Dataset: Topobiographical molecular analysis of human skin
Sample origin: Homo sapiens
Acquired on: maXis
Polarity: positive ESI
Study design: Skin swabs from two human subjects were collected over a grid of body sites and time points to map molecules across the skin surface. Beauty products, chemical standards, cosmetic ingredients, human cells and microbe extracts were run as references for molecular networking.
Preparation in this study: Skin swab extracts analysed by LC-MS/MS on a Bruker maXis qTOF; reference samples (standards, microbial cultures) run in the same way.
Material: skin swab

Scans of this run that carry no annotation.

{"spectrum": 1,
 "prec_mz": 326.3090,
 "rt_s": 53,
 "data": [[285.2782, 100], [303.2925, 26], [267.2686, 19], [286.2812, 18], [268.2676, 10], [109.0987, 9], [249.2548, 8], [173.1506, 7], [137.1322, 6], [183.0947, 5], [266.2524, 4], [324.1581, 4], [129.0923, 4]]}

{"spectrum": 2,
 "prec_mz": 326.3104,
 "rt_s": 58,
 "data": [[285.2781, 100], [303.2867, 25], [267.2668, 21], [286.2808, 21], [125.0938, 9], [109.1022, 7], [217.1194, 5], [303.8988, 5], [97.1023, 5], [205.1776, 4], [251.0437, 4], [287.2833, 4], [123.1147, 4], [158.1268, 4], [151.1503, 4]]}

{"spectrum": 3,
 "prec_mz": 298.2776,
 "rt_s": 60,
 "data": [[257.2457, 100], [258.2507, 36], [239.2380, 21], [275.2569, 17], [276.2586, 14], [145.1213, 9], [135.1200, 9], [103.0763, 8], [110.0688, 8], [141.1178, 8], [219.2165, 8], [220.2138, 8], [117.0894, 8], [181.0210, 8], [163.1309, 7], [167.0880, 7], [218.8836, 7], [127.0650, 7]]}

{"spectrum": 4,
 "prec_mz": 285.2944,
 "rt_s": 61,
 "data": [[131.1043, 100], [209.1834, 75], [103.0733, 69], [139.1128, 59], [215.1956, 59], [117.0875, 54], [265.2490, 52], [111.1155, 51], [177.1615, 51], [201.1846, 49], [149.1330, 45], [173.1536, 45], [89.0635, 41], [252.0524, 41], [116.0721, 38], [129.0945, 37], [195.1933, 37], [244.2324, 35]]}

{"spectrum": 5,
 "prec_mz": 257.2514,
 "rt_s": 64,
 "data": [[103.0740, 100], [117.0911, 63], [135.1161, 50], [101.0615, 41], [177.1596, 41], [139.1083, 36], [159.1404, 35], [239.1514, 33], [125.0918, 29], [187.1821, 29], [141.1223, 28], [133.0848, 26], [107.0841, 25], [181.1521, 25], [191.1662, 25], [209.1954, 24], [215.9140, 24], [97.0595, 23]]}

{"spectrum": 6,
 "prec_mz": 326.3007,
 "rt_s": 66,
 "data": [[285.2774, 100], [267.2656, 18], [286.2778, 17], [303.2862, 14], [304.2888, 6], [123.1170, 4], [249.2558, 4], [137.1334, 4], [243.2220, 4]]}

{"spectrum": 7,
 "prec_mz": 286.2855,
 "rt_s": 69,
 "data": [[286.2812, 100], [103.0743, 90], [117.0893, 69], [187.1657, 62], [229.2126, 53], [201.1796, 45], [159.1349, 44], [173.1518, 42], [215.1982, 42], [129.0903, 40], [153.1278, 40], [121.1008, 37], [247.2406, 36], [137.1320, 32], [233.2071, 32], [177.1654, 30], [89.0636, 29], [163.1472, 29]]}

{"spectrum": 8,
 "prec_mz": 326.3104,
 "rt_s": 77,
 "data": [[285.2766, 100], [303.2876, 22], [286.2806, 17], [267.2674, 13], [109.1019, 10], [304.2910, 7], [268.2717, 7], [103.0737, 6], [201.1835, 6], [177.1630, 5], [269.2670, 5], [145.1213, 4], [137.1337, 4], [191.0809, 4]]}

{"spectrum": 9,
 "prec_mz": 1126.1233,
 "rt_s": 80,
 "data": [[205.0966, 100], [188.0681, 68], [922.0187, 34], [146.0575, 23], [144.0815, 17], [189.0701, 14], [678.9792, 14], [206.0989, 11], [187.8518, 9], [190.0727, 9], [868.1106, 9], [142.0708, 9], [923.0137, 8], [1040.8336, 8], [411.9409, 8], [118.0642, 7], [147.0650, 7], [547.0640, 7]]}

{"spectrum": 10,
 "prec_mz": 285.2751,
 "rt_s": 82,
 "data": [[285.2769, 100], [125.0908, 13], [265.2501, 9], [97.0635, 9], [107.0816, 9], [149.1291, 9], [215.1974, 9], [201.1830, 7], [117.0894, 7], [173.1543, 7], [243.2261, 7], [135.1165, 6], [163.1639, 6], [268.2610, 6], [196.1824, 6], [227.1101, 6], [166.1026, 5], [261.2317, 5]]}

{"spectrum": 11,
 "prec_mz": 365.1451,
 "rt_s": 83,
 "data": [[188.0687, 100], [205.0948, 23], [248.1099, 20], [145.0820, 19], [245.0473, 19], [147.0597, 18], [206.0983, 18], [207.0555, 17], [341.2365, 17], [342.1773, 17], [343.7532, 17], [166.0589, 16], [190.0734, 16], [363.2611, 16], [146.0588, 15], [168.0891, 15], [252.0873, 15], [131.0808, 14]]}

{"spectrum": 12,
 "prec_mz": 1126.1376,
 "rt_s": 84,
 "data": [[188.0700, 100], [205.0958, 80], [922.0161, 38], [206.0993, 21], [146.0596, 17], [936.6239, 10], [923.0148, 10], [622.6658, 8], [147.0620, 8], [148.0618, 7], [132.0774, 6], [758.0444, 6], [190.0763, 6], [249.0535, 6], [450.9010, 6], [207.0956, 6], [641.0112, 6], [118.0641, 6]]}

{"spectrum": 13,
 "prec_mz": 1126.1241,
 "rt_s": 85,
 "data": [[188.0690, 100], [205.0955, 81], [922.0073, 55], [206.1020, 36], [146.0597, 13], [189.0758, 11], [923.0164, 11], [89.0391, 11], [118.0652, 10], [396.9909, 8], [203.0583, 8], [537.5674, 8], [740.9806, 8], [144.0722, 8], [132.0776, 7], [159.0898, 7], [170.0511, 7], [1104.7991, 7]]}

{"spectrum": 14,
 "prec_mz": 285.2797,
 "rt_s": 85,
 "data": [[187.1693, 100], [109.0988, 96], [131.1053, 76], [103.0732, 73], [117.0889, 67], [181.1561, 54], [149.1340, 49], [215.1965, 43], [125.0937, 42], [135.1090, 40], [139.1098, 40], [163.1503, 40], [205.1880, 40], [229.2090, 40], [111.1172, 39], [123.1159, 39], [167.1407, 39], [173.1486, 39]]}

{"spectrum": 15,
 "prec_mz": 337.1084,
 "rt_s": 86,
 "data": [[273.1149, 100], [317.1974, 100], [132.0820, 92], [290.1829, 92], [93.0434, 83], [181.0877, 83], [235.0978, 83], [247.9909, 83], [335.2108, 83], [201.1060, 79], [205.0919, 79], [253.1205, 79], [297.0131, 79], [320.3210, 79], [188.0683, 67], [335.1216, 54]]}

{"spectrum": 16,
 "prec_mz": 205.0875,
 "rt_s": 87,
 "data": [[188.0700, 100], [146.0591, 41], [118.0632, 20], [189.0730, 17], [115.0537, 12], [117.0564, 12], [143.0712, 12], [144.0789, 9], [159.0898, 8], [130.0648, 7], [142.0645, 7], [132.0806, 7], [91.0531, 5]]}

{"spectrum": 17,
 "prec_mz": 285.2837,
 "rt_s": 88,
 "data": [[159.1390, 100], [103.0743, 98], [117.0890, 68], [167.1387, 62], [107.0835, 60], [111.1163, 48], [135.1144, 46], [125.0978, 43], [209.1920, 43], [153.1267, 42], [97.0628, 41], [121.1018, 41], [139.1079, 41], [229.2080, 41], [181.1612, 39], [205.1898, 39], [248.2455, 39], [187.1642, 38]]}

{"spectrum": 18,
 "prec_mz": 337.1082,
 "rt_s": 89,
 "data": [[337.1042, 100], [121.0423, 8], [249.1658, 8], [117.0725, 8], [282.1618, 8], [225.1070, 7], [292.1269, 7], [318.1685, 7], [334.1489, 7], [158.0817, 6], [243.0193, 6], [279.1428, 6], [137.0217, 6], [222.1162, 6], [292.9975, 6], [335.2013, 6]]}

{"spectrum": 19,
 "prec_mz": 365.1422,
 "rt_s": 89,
 "data": [[205.0931, 100], [146.0580, 76], [243.0968, 71], [267.3076, 59], [173.0615, 56], [293.0451, 56], [206.1069, 54], [204.0115, 51], [118.0598, 49], [314.0504, 49], [153.0652, 46], [188.0658, 46]]}

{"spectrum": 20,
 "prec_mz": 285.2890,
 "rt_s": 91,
 "data": [[117.0891, 100], [103.0742, 77], [187.1695, 66], [139.1091, 62], [181.1611, 59], [111.0791, 56], [95.0848, 53], [135.1186, 49], [153.1249, 49], [173.1516, 49], [201.1809, 48], [265.2549, 48], [215.1996, 42], [188.1677, 40], [109.1008, 39], [149.1305, 39], [229.2102, 38], [145.1197, 37]]}

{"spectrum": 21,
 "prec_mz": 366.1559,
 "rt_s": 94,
 "data": [[128.0732, 100], [141.0916, 89], [121.0423, 86], [157.0859, 86], [364.1857, 86], [243.0968, 82], [223.0921, 75], [207.0614, 71], [251.0972, 71], [243.0255, 68], [207.0991, 61], [267.2651, 50]]}

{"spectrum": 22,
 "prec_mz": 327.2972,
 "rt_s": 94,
 "data": [[285.2762, 100], [286.2813, 23], [303.2870, 19], [267.2668, 13], [304.2921, 8], [137.1294, 8], [249.2550, 8], [123.1132, 8], [268.2721, 6], [95.0851, 5], [97.0967, 5], [138.1324, 5], [133.0870, 5], [125.0626, 4], [177.1696, 4]]}

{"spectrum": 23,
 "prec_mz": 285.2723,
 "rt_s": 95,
 "data": [[117.0906, 100], [103.0723, 85], [195.1672, 75], [187.1689, 71], [139.1105, 69], [167.1387, 69], [229.2134, 69], [247.2391, 69], [201.1813, 67], [265.2550, 66], [117.1069, 55], [135.1153, 55], [191.1920, 51], [238.2237, 49], [96.0865, 45], [132.9723, 45], [236.0499, 45], [125.0959, 44]]}

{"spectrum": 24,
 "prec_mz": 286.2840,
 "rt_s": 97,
 "data": [[286.2807, 100], [117.0924, 68], [103.0754, 60], [121.1003, 53], [111.1120, 49], [95.0873, 46], [201.1761, 46], [243.2311, 45], [247.2387, 42], [267.2666, 42], [101.0563, 36], [187.1661, 36], [125.1305, 33], [191.1605, 33], [139.1155, 32], [144.0231, 31], [148.9801, 31], [265.2473, 31]]}

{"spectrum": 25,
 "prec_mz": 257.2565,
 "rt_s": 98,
 "data": [[103.0749, 100], [215.1986, 90], [121.0968, 71], [125.0936, 56], [201.1809, 56], [117.0906, 52], [111.0787, 50], [239.1470, 49], [135.1141, 43], [159.1375, 41], [167.1405, 41], [139.1111, 38], [145.1185, 36], [149.1317, 36], [187.1649, 34], [219.2059, 32], [237.2267, 31], [95.0849, 30]]}

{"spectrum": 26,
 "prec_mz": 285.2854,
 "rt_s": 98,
 "data": [[201.1848, 100], [103.0734, 80], [139.1114, 65], [145.1203, 56], [215.2002, 44], [173.1525, 39], [97.0643, 38], [267.2651, 36], [150.1374, 35], [153.1284, 35], [187.1655, 35], [266.2565, 35], [95.0834, 28], [115.0732, 28], [163.1510, 28], [111.0777, 27], [247.2407, 26], [109.1009, 24]]}

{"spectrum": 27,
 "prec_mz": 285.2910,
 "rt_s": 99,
 "data": [[139.1100, 100], [167.1418, 67], [109.0988, 66], [135.1145, 59], [103.0725, 45], [145.1183, 43], [243.2238, 43], [153.1275, 40], [265.2557, 39], [205.1902, 38], [131.1058, 37], [159.1382, 36], [219.1953, 36], [187.1666, 35], [229.2127, 35], [89.0598, 32], [159.9645, 28], [181.1561, 28]]}

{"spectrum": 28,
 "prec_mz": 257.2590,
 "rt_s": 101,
 "data": [[239.1481, 100], [173.1461, 51], [117.0897, 49], [197.0771, 47], [255.2303, 44], [219.2131, 43], [139.1499, 33], [237.2196, 30], [137.0775, 28], [241.1601, 28], [243.1188, 28], [103.0731, 27], [241.0953, 27], [239.2220, 26], [107.0861, 24], [115.0762, 24], [139.1114, 24], [175.1075, 24]]}

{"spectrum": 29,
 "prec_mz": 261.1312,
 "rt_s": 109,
 "data": [[261.1302, 100], [188.0697, 21], [132.0985, 21], [245.1220, 14], [198.1093, 12], [244.1157, 11], [155.1086, 10], [145.0734, 9], [222.0983, 9], [104.0745, 8], [139.0374, 8], [161.0274, 8], [118.0551, 8], [200.0861, 8], [96.0514, 8], [197.0436, 8], [214.0220, 8], [116.0829, 7]]}

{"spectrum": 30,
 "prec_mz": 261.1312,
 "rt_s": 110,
 "data": [[261.1288, 100], [170.0597, 12], [244.1197, 10], [188.0667, 9], [171.0638, 8], [216.1156, 8], [119.0318, 7], [219.9407, 7], [259.0990, 7], [192.0468, 7], [216.9640, 7], [146.0614, 6]]}

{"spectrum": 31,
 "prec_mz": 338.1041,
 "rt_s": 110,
 "data": [[338.1086, 100], [336.1835, 39], [238.7825, 38], [277.2110, 36], [336.1372, 32], [248.9500, 28], [311.1819, 28], [147.0548, 27], [248.9939, 27], [157.0734, 26], [206.0412, 26], [121.0375, 22], [321.1017, 19]]}

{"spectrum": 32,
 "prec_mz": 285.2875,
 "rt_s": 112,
 "data": [[173.1477, 100], [133.0847, 79], [139.1133, 79], [117.0890, 74], [145.1197, 72], [109.1009, 68], [103.0726, 67], [265.2455, 65], [125.0953, 63], [177.1513, 61], [283.1506, 56], [107.0856, 51], [159.1353, 51], [229.2169, 49], [121.1013, 46], [163.1536, 46], [266.1839, 46], [97.0624, 44]]}

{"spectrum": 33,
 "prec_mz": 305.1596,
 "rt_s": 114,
 "data": [[285.2774, 100], [253.1109, 43], [219.1187, 27], [211.9648, 26], [159.1407, 25], [105.0421, 24], [113.9655, 24], [228.0996, 24], [103.0729, 23], [113.0589, 23], [266.0347, 23], [296.1331, 23], [300.6733, 23], [249.0471, 22], [145.0484, 21], [151.0387, 20], [189.0661, 20], [190.9983, 20]]}

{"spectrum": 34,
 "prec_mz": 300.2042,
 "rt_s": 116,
 "data": [[257.2460, 100], [275.2540, 29], [283.1708, 26], [239.2350, 22], [133.0845, 19], [285.2769, 17], [258.2518, 16], [135.1175, 12], [177.1106, 11], [284.1781, 10], [103.0729, 9], [177.1629, 9], [129.1034, 8], [131.1081, 8], [182.0574, 8], [137.1323, 7], [163.1560, 7], [104.0785, 7]]}

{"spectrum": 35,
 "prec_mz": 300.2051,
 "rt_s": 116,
 "data": [[257.2451, 100], [283.1741, 42], [275.2591, 38], [133.0838, 27], [258.2461, 17], [239.2374, 16], [117.0896, 13], [239.1515, 11], [103.0736, 10], [177.1125, 9], [121.0457, 8], [114.1396, 8], [298.2478, 7], [97.0986, 7], [265.9828, 7], [276.0997, 7], [298.1723, 7], [123.0431, 7]]}

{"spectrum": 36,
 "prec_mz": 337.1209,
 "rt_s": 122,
 "data": [[335.1694, 100], [203.0641, 38], [335.2230, 35], [291.2169, 34], [240.2471, 31], [184.0777, 30], [302.0955, 29], [162.0230, 26], [318.1299, 26], [267.1580, 25], [255.0347, 24], [285.0646, 24], [332.7184, 24], [335.1227, 22], [136.0747, 21]]}

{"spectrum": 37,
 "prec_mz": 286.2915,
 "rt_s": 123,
 "data": [[103.0739, 100], [187.1684, 93], [171.0950, 71], [284.1147, 71], [229.2173, 67], [283.1791, 62], [271.2224, 60], [109.1092, 56], [123.0365, 53], [121.0969, 51], [251.0876, 51], [157.1294, 49], [125.0871, 47], [172.1029, 47], [209.1895, 47], [271.2552, 47], [139.1066, 44], [171.1154, 44]]}

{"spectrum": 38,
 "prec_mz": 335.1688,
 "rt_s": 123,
 "data": [[335.1689, 100], [167.0667, 64], [205.0954, 53], [96.0806, 36], [137.0569, 31], [255.0663, 31], [120.0991, 30], [188.0663, 30], [189.0689, 30], [201.1054, 30], [150.0618, 29], [234.1385, 29], [251.1494, 29], [176.0849, 27], [146.0607, 26], [170.0589, 26], [250.1150, 26], [319.8301, 26]]}

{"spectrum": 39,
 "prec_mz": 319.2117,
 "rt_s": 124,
 "data": [[171.0984, 100], [172.1009, 12], [279.2204, 6], [313.1770, 5], [159.0735, 5], [185.0797, 5], [222.9821, 5], [256.1693, 5], [205.1033, 5], [207.0755, 4], [258.1268, 4], [168.0787, 4]]}

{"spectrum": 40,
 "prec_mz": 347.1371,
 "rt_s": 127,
 "data": [[185.0793, 100], [110.0366, 18], [153.0531, 16], [186.0844, 14], [165.0485, 14], [154.0619, 14], [127.0387, 13], [193.0520, 13], [345.1485, 12], [125.0615, 11], [117.0876, 9], [239.0806, 9], [136.0483, 9], [247.1495, 9], [107.0506, 8], [120.0774, 8], [164.0427, 8], [190.1065, 8]]}

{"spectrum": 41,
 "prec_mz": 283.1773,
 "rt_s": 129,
 "data": [[133.0848, 100], [177.1122, 24], [103.0733, 19], [187.1630, 19], [187.0243, 17], [159.1376, 16], [191.1758, 16], [281.1456, 16], [229.2092, 15], [247.2393, 15], [239.1483, 14], [97.0673, 11], [167.1427, 11], [179.0017, 11], [205.1994, 11], [141.1294, 11], [264.0928, 11], [109.0864, 11]]}

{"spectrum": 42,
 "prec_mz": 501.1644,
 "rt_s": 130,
 "data": [[137.0568, 100], [441.2768, 80], [480.7195, 57], [293.1234, 51], [430.1467, 51], [152.0265, 49], [301.0701, 49], [304.1101, 47], [178.0055, 45], [254.1845, 45], [357.2154, 45], [453.2430, 43], [94.0646, 41], [290.1864, 41], [298.1004, 41], [110.0753, 39], [187.0868, 39], [210.9964, 39]]}

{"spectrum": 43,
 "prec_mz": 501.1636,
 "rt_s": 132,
 "data": [[501.1567, 100], [303.1248, 6], [452.2530, 6], [273.1248, 6], [137.0566, 5], [183.0595, 5], [195.0736, 5], [239.0468, 5], [106.0512, 5], [123.1137, 5], [115.0421, 4], [153.0258, 4], [414.2399, 4], [352.1493, 4], [451.1586, 4], [267.1255, 4], [271.0751, 4], [393.2131, 4]]}

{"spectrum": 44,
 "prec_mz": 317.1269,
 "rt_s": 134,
 "data": [[171.0993, 100], [263.0909, 27], [281.0965, 24], [197.0797, 22], [149.0590, 22], [105.0332, 19], [209.0808, 17], [159.1131, 12], [251.0884, 10], [221.0804, 8], [172.0984, 8], [235.1072, 8], [170.0554, 8], [194.0576, 8], [198.0804, 8], [201.1187, 8], [173.1257, 7], [195.0650, 7]]}

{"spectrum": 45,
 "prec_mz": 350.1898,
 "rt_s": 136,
 "data": [[350.1847, 100], [186.0837, 44], [185.0798, 20], [143.0847, 19], [153.0506, 18], [116.0809, 15], [139.0456, 13], [154.0582, 13], [230.1193, 13], [134.0568, 13], [155.0642, 13], [156.0958, 12], [171.1056, 12], [188.9981, 12], [183.9377, 11], [187.0788, 11], [266.1194, 11], [110.0344, 10]]}

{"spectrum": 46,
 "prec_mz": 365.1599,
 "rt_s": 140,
 "data": [[363.1612, 100], [139.0483, 47], [130.9738, 38], [342.8506, 37], [93.0434, 33], [285.2809, 33], [283.0172, 32], [151.1012, 31], [237.0589, 31], [167.0724, 30], [341.2327, 30], [110.0228, 28], [195.1143, 28], [346.1717, 27], [187.0676, 26], [203.0952, 26], [243.0966, 26], [110.0686, 25]]}

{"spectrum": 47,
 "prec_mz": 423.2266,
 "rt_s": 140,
 "data": [[141.0608, 100], [251.1323, 100], [290.1625, 96], [216.0804, 92], [256.1757, 92], [412.1947, 88], [420.6822, 88], [145.0652, 81], [309.0216, 81], [332.2180, 81], [358.6859, 81], [375.2329, 81], [391.8894, 81], [405.1508, 81], [421.2428, 81], [120.0817, 77], [239.1512, 77], [405.2892, 77]]}

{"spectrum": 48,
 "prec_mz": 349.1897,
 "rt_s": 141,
 "data": [[347.1808, 100], [186.1171, 83], [298.0830, 74], [329.2027, 74], [120.0807, 71], [187.0980, 69], [208.0494, 69], [155.1036, 63], [208.0924, 63], [347.2490, 63], [229.0164, 60], [119.0317, 57], [155.0813, 54], [165.0177, 54], [167.1058, 54], [171.1521, 54], [251.1001, 54], [319.1229, 54]]}

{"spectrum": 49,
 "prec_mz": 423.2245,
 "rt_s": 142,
 "data": [[384.9894, 100], [233.0174, 93], [243.1360, 86], [404.0217, 79], [113.0696, 76], [121.0117, 76], [181.0958, 76], [125.0649, 72], [213.0982, 72], [120.0774, 69], [136.0715, 69], [181.0557, 69], [239.1514, 69], [344.1405, 69], [421.1575, 69], [169.9683, 66], [220.1177, 66], [227.0860, 66]]}

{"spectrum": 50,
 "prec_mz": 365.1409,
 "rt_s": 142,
 "data": [[363.1633, 100], [304.1646, 83], [133.0893, 66], [159.0932, 66], [293.1506, 66], [173.1269, 56], [274.1115, 56], [292.0726, 56], [118.0879, 54], [202.0681, 54], [324.1578, 54], [343.1822, 54], [347.7014, 54], [361.2739, 54], [89.0354, 51], [104.0563, 49], [152.0511, 49], [184.0751, 49]]}

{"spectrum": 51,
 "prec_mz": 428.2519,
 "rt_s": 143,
 "data": [[411.2209, 100], [412.2253, 28], [241.1405, 15], [425.1998, 12], [199.1003, 11], [386.4615, 10], [163.1461, 10], [216.1566, 10], [173.0911, 9], [244.1240, 9], [245.1003, 9], [362.1209, 9], [134.0866, 9], [201.1225, 9], [318.1011, 9], [383.0881, 9], [194.9645, 8], [229.0858, 8]]}

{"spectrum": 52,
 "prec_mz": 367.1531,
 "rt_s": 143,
 "data": [[365.1346, 100], [173.1321, 10], [246.8965, 10], [148.0498, 9], [279.1691, 9], [91.0484, 8], [193.0621, 8], [145.0199, 8], [352.1346, 8], [195.0506, 8], [136.0831, 7], [174.1277, 7], [185.1340, 7], [121.0401, 7], [121.0860, 7], [148.0885, 7], [304.1604, 7], [351.2062, 7]]}

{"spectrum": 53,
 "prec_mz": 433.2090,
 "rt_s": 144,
 "data": [[433.2027, 100], [151.0393, 6], [303.0829, 5], [121.0664, 4], [431.1247, 4], [181.0450, 4], [209.0740, 4], [107.0548, 4], [263.1664, 4], [301.0323, 4], [135.1177, 3], [124.0797, 3], [326.0399, 3], [416.1918, 3], [245.1875, 3], [338.9232, 3], [393.1503, 3], [197.1247, 3]]}

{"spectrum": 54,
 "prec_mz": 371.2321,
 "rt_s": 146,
 "data": [[133.0849, 100], [177.1113, 59], [327.1977, 17], [283.1724, 12], [239.1480, 9], [195.1183, 8], [178.1168, 8], [221.1361, 7], [369.2158, 7], [141.0891, 6], [369.1265, 6], [89.0616, 5], [245.1469, 5], [324.6876, 5], [357.1776, 5], [246.1253, 5], [205.0919, 5], [312.0663, 5]]}

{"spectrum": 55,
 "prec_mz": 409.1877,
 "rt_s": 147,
 "data": [[409.1815, 100], [407.1827, 33], [187.1058, 12], [129.1012, 12], [268.0839, 12], [250.0714, 12], [124.0422, 11], [227.1789, 11], [134.1050, 10], [134.0336, 9], [183.0837, 9], [159.1119, 8], [402.0020, 8], [106.0319, 8], [205.0891, 8], [247.1088, 8], [136.0761, 7], [199.1844, 7]]}

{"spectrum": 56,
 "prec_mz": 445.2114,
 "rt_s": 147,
 "data": [[265.1417, 100], [247.1324, 20], [266.1450, 19], [119.0830, 10], [105.0698, 7], [145.0853, 7], [175.0694, 7], [159.1131, 5], [131.0839, 5], [184.0858, 5], [169.0958, 5], [145.0613, 5], [111.0436, 5], [147.0789, 5], [157.0709, 5], [123.0799, 4], [371.2194, 4], [250.0900, 4]]}

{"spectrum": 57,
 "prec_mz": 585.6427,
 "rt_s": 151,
 "data": [[585.6373, 100], [106.0477, 14], [583.2535, 12], [129.0997, 11], [297.1640, 10], [244.1270, 10], [272.1321, 10], [217.0746, 9], [583.2968, 9], [343.2083, 8], [199.0673, 8], [339.1696, 8], [110.0700, 8], [480.2271, 8], [582.3318, 8], [223.1544, 7], [266.1808, 7], [315.0941, 7]]}

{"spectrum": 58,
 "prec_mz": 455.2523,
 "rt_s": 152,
 "data": [[453.2109, 100], [133.0842, 54], [305.1577, 34], [155.0690, 32], [261.1276, 31], [99.0453, 26], [177.1135, 22], [367.2067, 21], [217.1003, 20], [411.2193, 20], [412.2217, 20], [267.1525, 19], [349.1922, 18], [111.0415, 17], [195.1208, 17], [319.1692, 17], [392.2123, 16], [156.0716, 15]]}

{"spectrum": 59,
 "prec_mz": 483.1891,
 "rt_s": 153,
 "data": [[483.1820, 100], [137.0566, 21], [281.1366, 16], [265.0814, 11], [316.1196, 9], [129.1034, 8], [315.1253, 8], [231.1637, 8], [278.1187, 8], [283.1544, 8], [378.1116, 8], [131.0512, 7], [133.0500, 7], [195.0921, 7], [204.1307, 7], [247.0338, 7], [282.0882, 7], [310.1201, 7]]}

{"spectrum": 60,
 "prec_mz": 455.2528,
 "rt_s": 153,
 "data": [[453.2068, 100], [195.1244, 14], [323.2026, 11], [253.1680, 10], [300.1290, 10], [97.0281, 9], [260.0534, 9], [177.0095, 9], [449.7281, 9], [289.1577, 8], [281.1374, 8], [345.1369, 8], [159.0681, 8], [277.1149, 8], [444.7793, 8], [137.0961, 7], [339.6664, 7], [130.0835, 7]]}

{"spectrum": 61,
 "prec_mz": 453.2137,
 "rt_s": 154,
 "data": [[451.2157, 100], [421.1792, 28], [444.5111, 28], [431.5127, 26], [115.0549, 25], [136.0807, 25], [130.1016, 24], [167.0608, 24], [197.1414, 24], [167.0057, 23], [308.2464, 23], [128.0619, 21], [189.0335, 20], [271.0980, 20], [376.1619, 20], [419.1995, 20], [142.0662, 19], [152.0559, 19]]}

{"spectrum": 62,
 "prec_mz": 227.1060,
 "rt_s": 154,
 "data": [[227.1033, 100], [163.0267, 15], [225.1114, 12], [186.9544, 11], [183.0945, 11], [211.0975, 10], [100.0834, 9], [195.1144, 7], [220.1118, 7], [113.0252, 7], [139.9626, 7], [121.1123, 7], [161.0325, 7], [183.1322, 7], [139.0492, 6], [149.0603, 6], [170.0953, 6], [196.0514, 6]]}

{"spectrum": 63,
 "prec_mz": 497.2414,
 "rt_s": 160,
 "data": [[495.2386, 100], [267.1544, 67], [313.1381, 45], [129.0965, 43], [133.0829, 42], [468.0703, 39], [261.1303, 38], [287.1450, 38], [253.1582, 37], [457.5148, 32], [406.1420, 31], [416.9225, 31], [339.1240, 30], [173.0796, 29], [184.0856, 29], [253.0855, 29], [494.6851, 29], [111.0416, 27]]}

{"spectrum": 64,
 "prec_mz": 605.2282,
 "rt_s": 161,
 "data": [[267.1553, 100], [250.1134, 87], [268.1222, 74], [323.1453, 66], [550.9625, 62], [602.7207, 62], [599.8491, 60], [107.0876, 57], [249.1117, 57], [601.2913, 55], [143.0774, 53], [357.1362, 53], [477.8899, 53], [199.0777, 51], [302.0643, 51], [365.1365, 51], [436.1794, 51], [495.1941, 51]]}

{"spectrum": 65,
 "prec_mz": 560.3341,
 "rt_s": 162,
 "data": [[543.2999, 100], [560.3267, 74], [544.3031, 26], [181.0488, 12], [545.2995, 11], [305.1548, 7], [349.1847, 7], [133.0854, 6], [111.0433, 6], [261.1302, 5], [499.2679, 5], [455.2432, 5], [125.0592, 4], [375.2075, 4]]}

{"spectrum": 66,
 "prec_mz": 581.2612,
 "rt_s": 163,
 "data": [[581.2572, 100], [365.1339, 29], [401.1532, 11], [366.1356, 10], [579.2632, 9], [201.0518, 9], [249.1111, 9], [417.1568, 9], [168.0710, 8], [337.1011, 7], [167.0632, 7], [239.0928, 7], [555.8031, 7], [176.0321, 6], [187.0743, 6], [382.1894, 6], [285.1182, 6], [313.0715, 6]]}

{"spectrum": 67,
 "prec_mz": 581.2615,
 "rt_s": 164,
 "data": [[581.2556, 100], [365.1331, 44], [239.0928, 14], [366.1395, 14], [417.1530, 11], [402.0816, 10], [177.1073, 9], [464.7688, 9], [176.1033, 9], [249.1087, 9], [427.1910, 9], [492.0094, 9], [526.0322, 9], [579.2805, 9], [167.0660, 8], [351.0606, 8], [416.1843, 8], [419.1586, 8]]}

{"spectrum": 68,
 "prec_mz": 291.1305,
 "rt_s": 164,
 "data": [[291.1271, 100], [283.1429, 12], [233.0733, 10], [251.0791, 9], [182.1111, 9], [203.0754, 8], [208.0994, 8], [223.0890, 8], [231.0579, 8], [269.1113, 7], [275.1382, 7], [133.0947, 7], [181.0582, 7], [202.0850, 7], [243.1277, 7], [145.0557, 6], [152.0583, 6], [194.0660, 6]]}

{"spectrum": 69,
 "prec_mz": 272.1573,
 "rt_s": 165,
 "data": [[189.0443, 100], [257.2445, 91], [135.0852, 80], [253.1398, 77], [255.1140, 77], [259.0988, 74], [181.0422, 71], [166.0913, 66], [133.0869, 63], [151.0377, 63], [176.9910, 63], [208.0580, 63], [231.0579, 63], [256.9974, 63], [95.0951, 60], [112.0718, 60], [207.0529, 60], [219.1246, 60]]}

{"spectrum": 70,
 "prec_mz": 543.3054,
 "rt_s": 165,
 "data": [[541.2614, 100], [543.2977, 50], [181.0481, 29], [195.1186, 18], [305.1663, 15], [125.0587, 11], [177.1138, 10], [171.0637, 9], [393.2166, 9], [151.0425, 9], [239.1388, 9], [133.0853, 8], [155.0698, 8], [111.0428, 8], [225.1127, 8], [261.1326, 8], [232.1106, 8], [343.1000, 7]]}

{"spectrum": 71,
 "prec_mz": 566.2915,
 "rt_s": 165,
 "data": [[566.2871, 100], [283.1518, 11], [532.5637, 10], [547.2979, 9], [547.5283, 9], [336.1978, 9], [337.1086, 9], [563.2569, 9], [110.9695, 8], [267.1595, 8], [277.1214, 8], [410.1707, 8], [115.1337, 8], [145.0580, 8], [187.1492, 8], [306.1275, 8], [349.1855, 8], [363.1616, 8]]}

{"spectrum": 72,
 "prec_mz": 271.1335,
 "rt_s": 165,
 "data": [[233.0664, 100], [195.0920, 82], [207.0524, 70], [253.1362, 67], [255.1170, 63], [189.0464, 61], [237.1093, 54], [229.2180, 53], [262.0738, 49], [249.1160, 47], [269.1778, 47], [202.0849, 46], [227.0986, 46], [269.1111, 46], [205.0890, 42], [238.1560, 42], [173.0116, 40], [217.1102, 40]]}

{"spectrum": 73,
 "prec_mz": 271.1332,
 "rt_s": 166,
 "data": [[189.0420, 100], [233.0676, 89], [229.2105, 64], [195.0976, 57], [188.1050, 56], [269.1699, 53], [269.1418, 46], [159.0701, 44], [187.1600, 43], [211.2061, 43], [123.0474, 39], [202.1527, 39], [253.1374, 39], [113.0697, 37], [264.1281, 37], [155.0714, 36], [207.0497, 34], [210.1192, 34]]}

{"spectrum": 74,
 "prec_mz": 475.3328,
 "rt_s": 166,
 "data": [[459.2797, 100], [297.1466, 71], [181.0635, 64], [233.0992, 64], [261.1092, 62], [331.1896, 62], [196.0513, 60], [457.3150, 60], [192.1072, 58], [180.0110, 56], [327.2000, 53], [120.0838, 51], [264.0925, 51], [459.2431, 51], [281.0872, 47], [335.0941, 47], [177.1099, 44], [241.1105, 44]]}
